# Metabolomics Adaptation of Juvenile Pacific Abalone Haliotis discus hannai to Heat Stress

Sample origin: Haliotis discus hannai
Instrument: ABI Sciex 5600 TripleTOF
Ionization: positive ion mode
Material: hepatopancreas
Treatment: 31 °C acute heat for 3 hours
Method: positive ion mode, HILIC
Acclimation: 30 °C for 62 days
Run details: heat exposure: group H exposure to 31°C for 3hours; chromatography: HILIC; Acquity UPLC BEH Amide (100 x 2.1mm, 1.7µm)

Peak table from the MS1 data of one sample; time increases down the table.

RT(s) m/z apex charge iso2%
446 388.106 2.0e4 1 -
446 393.063 5.7e3 1 -
446 644.329 1.7e4 3 -
446 714.240 1.5e4 1 10
446 965.989 5.1e3 2 -
446 216.177 4.4e3 - -
447 1003.404 2.6e3 2 -
448 161.127 4.2e3 - -
448 500.065 3.7e3 - -
449 233.148 4.6e3 - -
449 563.157 3.7e3 1 -
449 266.185 3.4e3 - -
450 216.158 4.7e3 - -
450 869.887 2.9e3 2 -
451 244.164 8.5e3 - -
451 841.370 3.8e3 2 -
451 845.399 5.8e3 2 -
451 476.168 4.6e3 1 -
452 768.057 8.3e3 3 -
452 576.294 3.0e3 2 -
452 834.370 2.9e3 1 -
452 653.236 2.6e3 1 -
453 470.142 2.6e3 - -
454 388.106 1.3e4 1 -
454 287.206 5.6e3 - -
454 393.062 3.5e3 - -
454 286.174 3.0e3 - -
455 694.827 4.8e3 1 -
456 806.303 2.9e3 - -
456 403.657 2.8e3 - -
456 425.178 4.7e3 - -
457 777.349 1.0e4 2 -
457 943.336 5.5e3 1 23
457 949.398 3.9e3 2 -
457 989.416 3.4e3 2 -
457 529.112 3.0e3 1 -
457 504.745 2.6e3 2 -
458 427.093 1.6e4 1 10
458 233.148 6.3e3 - -
458 555.240 4.8e3 2 -
